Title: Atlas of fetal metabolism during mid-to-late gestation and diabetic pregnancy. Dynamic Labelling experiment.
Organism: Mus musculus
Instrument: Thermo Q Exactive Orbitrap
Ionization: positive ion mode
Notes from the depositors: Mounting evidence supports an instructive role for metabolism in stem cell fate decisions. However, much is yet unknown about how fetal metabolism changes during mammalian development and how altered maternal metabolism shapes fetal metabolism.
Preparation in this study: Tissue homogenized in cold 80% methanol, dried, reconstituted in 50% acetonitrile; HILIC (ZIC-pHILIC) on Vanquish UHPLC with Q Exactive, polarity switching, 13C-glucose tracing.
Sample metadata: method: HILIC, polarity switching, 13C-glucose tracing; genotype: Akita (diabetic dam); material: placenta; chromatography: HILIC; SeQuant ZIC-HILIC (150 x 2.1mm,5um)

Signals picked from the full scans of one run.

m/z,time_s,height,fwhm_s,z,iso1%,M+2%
243.108,306,3.0e4,20,-,-,-
217.154,306,1.5e4,13,-,-,-
275.159,310,9.5e4,20,-,-,-
155.042,310,8.8e4,20,-,-,-
162.112,310,7.6e4,23,-,-,-
204.086,310,7.2e4,27,-,-,-
186.075,310,4.5e4,20,-,-,-
294.180,310,3.3e4,14,-,-,-
112.117,310,3.1e4,14,-,-,-
213.123,310,2.0e4,20,-,-,-
139.052,310,1.6e4,10,-,-,-
202.107,310,1.3e4,17,-,-,-
154.086,310,9.9e3,50,-,-,-
102.128,310,7.5e3,24,-,-,-
96.080,310,6.9e3,17,-,-,-
153.065,310,5.9e3,20,-,-,-
335.156,310,5.4e3,24,-,-,-
109.076,313,4.6e4,17,-,-,-
190.107,313,2.9e4,50,-,-,-
126.102,313,2.8e4,17,-,-,-
125.071,313,2.5e4,24,-,-,-
222.096,313,2.0e4,17,-,-,-
212.103,313,2.0e4,20,-,-,-
74.024,313,2.0e4,14,-,-,-
245.160,313,1.1e4,17,-,-,-
97.076,313,1.0e4,17,-,-,-
110.060,313,1.0e4,50,-,-,-
292.174,313,9.3e3,17,-,-,-
260.052,313,8.4e3,24,-,-,-
121.966,313,7.6e3,20,-,-,-
366.209,313,7.1e3,47,-,-,-
226.179,313,6.8e3,37,-,-,-
113.048,313,6.6e3,13,-,-,-
245.149,313,4.6e3,20,-,-,-
224.058,313,4.5e3,14,-,-,-
228.231,313,4.3e3,24,-,-,-
244.092,316,1.0e5,17,1,11,-
144.982,316,4.2e4,30,-,-,-
786.162,316,4.2e4,17,1,28,-
193.094,316,4.0e4,53,-,-,-
